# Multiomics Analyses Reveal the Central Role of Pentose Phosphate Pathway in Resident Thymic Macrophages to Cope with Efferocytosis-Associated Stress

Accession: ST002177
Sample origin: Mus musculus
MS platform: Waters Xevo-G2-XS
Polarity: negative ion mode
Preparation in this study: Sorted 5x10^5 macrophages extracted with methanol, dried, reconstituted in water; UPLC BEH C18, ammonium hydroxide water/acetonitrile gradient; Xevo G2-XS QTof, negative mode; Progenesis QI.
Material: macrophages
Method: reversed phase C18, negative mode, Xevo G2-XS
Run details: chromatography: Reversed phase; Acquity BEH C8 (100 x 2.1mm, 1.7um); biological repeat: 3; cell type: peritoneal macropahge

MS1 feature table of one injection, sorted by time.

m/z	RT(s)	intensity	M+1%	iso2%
254.916	24	1.5e3	-	-
162.960	34	1.7e3	-	-
191.020	40	1.6e4	-	-
386.033	44	1.3e4	-	-
291.083	45	2.0e5	-	-
400.868	53	4.8e5	-	-
334.896	53	2.4e5	-	-
612.797	53	2.1e5	-	-
228.932	53	1.5e5	-	-
268.925	53	1.5e5	-	-
824.726	53	1.4e5	-	-
440.860	53	1.4e5	-	-
930.689	53	1.2e5	-	-
546.825	53	1.2e5	-	-
506.833	53	8.4e4	-	-
480.853	53	4.7e4	-	-
162.960	54	2.1e5	-	-
180.840	62	1.7e3	-	-
95.980	62	1.7e3	-	-
272.882	63	1.7e3	-	-
96.978	86	1.6e3	-	-
254.919	87	1.9e3	-	-
99.926	87	1.8e3	-	-
196.904	90	2.0e3	-	-
250.947	93	2.4e3	-	-
172.961	97	6.8e3	-	-
194.952	97	1.6e3	-	-
154.959	98	6.2e3	-	-
272.883	98	2.2e3	-	-
232.935	102	2.6e3	-	-
96.977	122	1.8e3	-	-
95.980	123	1.9e3	-	-
95.980	141	1.8e3	-	-
177.056	145	2.2e4	-	-
96.977	146	1.9e3	-	-
360.239	152	1.9e4	-	-
195.906	159	4.3e3	-	-
177.903	159	4.1e3	-	-
176.843	161	3.8e3	-	-
180.839	161	3.3e3	-	-
149.994	161	2.7e3	-	-
194.906	163	3.4e4	-	-
116.929	164	1.9e4	-	-
196.904	168	2.1e3	-	-
99.926	171	2.5e3	-	-
95.980	171	2.5e3	-	-
96.977	171	2.3e3	-	-
171.139	172	2.3e3	-	-
95.980	192	2.3e3	-	-
96.978	194	2.2e3	-	-
390.239	204	9.3e4	18	-
225.186	211	3.0e4	-	-
178.842	211	7.5e3	-	-
180.840	211	2.8e3	-	-
213.186	212	2.7e4	-	-
176.844	221	4.5e3	-	-
227.202	223	5.5e5	11	-
149.995	226	4.4e3	-	-
256.236	227	7.2e3	-	-
297.152	228	1.3e5	-	-
265.148	231	2.8e6	-	-
253.217	233	3.6e5	-	-
241.217	234	2.6e5	-	-
311.168	238	6.4e5	14	-
279.232	238	1.2e5	-	-
281.247	238	1.3e4	-	-
146.966	241	1.5e4	-	-
256.236	245	1.8e6	-	-
255.359	245	3.7e5	-	-
255.232	247	1.9e6	-	-
325.184	248	9.0e5	-	-
281.248	254	5.4e5	-	-
339.199	258	6.5e5	16	-
269.248	259	2.6e5	-	-
282.280	264	1.0e4	-	-
325.311	268	2.7e4	-	-
146.966	269	1.3e4	-	-
149.995	269	8.9e3	-	-
284.266	272	2.0e6	8	-
283.397	272	3.5e5	-	-
283.265	274	2.9e6	-	-
339.326	288	4.0e5	18	-
377.272	291	4.9e4	-	-
297.279	291	2.3e4	-	-
331.409	296	2.1e4	-	-
331.266	298	1.1e6	-	-
313.256	298	1.6e4	-	-
333.266	299	6.0e4	-	-
94.981	301	9.3e4	-	-
149.995	305	2.5e4	-	-
283.263	306	2.5e6	18	-
205.160	307	3.1e6	-	-
332.270	307	2.3e5	-	-
325.183	311	5.9e4	-	-
293.178	311	3.2e4	-	-
265.147	312	1.4e5	-	-
339.199	312	4.3e4	-	-
311.168	312	4.2e4	-	-
790.538	313	4.3e4	-	-
911.564	316	3.6e4	-	-
887.559	317	1.6e5	22	-
764.549	318	4.5e4	-	-
722.511	319	1.3e5	51	-
885.547	322	1.0e6	44	-
748.525	325	5.5e4	-	-
843.549	329	3.1e4	-	-
141.924	329	1.8e4	-	-
871.580	331	2.5e4	-	-
867.549	336	1.5e4	-	-
821.565	339	1.0e4	-	-
149.995	346	5.2e4	-	-
158.912	347	6.8e3	-	-
160.911	347	6.1e3	-	-
266.150	351	1.3e4	-	-
146.966	351	1.1e4	-	-
297.153	351	7.0e3	-	-
350.125	351	6.8e3	-	-
443.246	352	1.6e4	-	-
326.187	352	7.1e3	-	-
135.971	357	9.9e4	-	-
146.966	364	6.9e3	-	-
821.496	368	5.2e4	47	-
178.842	370	2.3e4	-	-
118.924	370	1.9e4	-	-
176.844	370	1.3e4	-	-
180.840	370	8.8e3	-	-
98.949	370	7.9e3	-	-
134.895	371	1.6e4	-	-
116.929	371	1.3e4	-	-
135.945	374	1.9e5	-	-
753.546	374	9.6e4	-	-
124.992	374	3.8e4	-	-
162.960	378	1.3e4	-	-
135.971	378	1.2e4	-	-
146.966	381	2.0e4	-	-
255.232	383	3.8e3	-	-
118.924	383	2.5e3	-	-
253.216	384	1.1e4	-	-
194.906	384	4.9e3	-	-
180.840	388	3.5e3	-	-
118.009	400	3.4e3	-	-
232.936	407	4.7e3	-	-
96.978	410	2.4e3	-	-
194.952	411	3.3e3	-	-
254.919	413	3.2e3	-	-
95.980	420	2.8e3	-	-
162.960	421	2.9e3	-	-
192.912	444	1.9e3	-	-
117.929	450	2.1e3	-	-
194.952	455	1.8e3	-	-
162.961	461	1.5e3	-	-
146.966	470	1.9e3	-	-
162.961	478	1.6e3	-	-
118.993	480	1.6e3	-	-
232.939	485	2.5e3	-	-
194.952	485	2.0e3	-	-
180.840	490	1.6e3	-	-
95.980	500	1.8e3	-	-
254.919	507	1.7e3	-	-
180.839	508	1.6e3	-	-
162.960	515	1.6e3	-	-
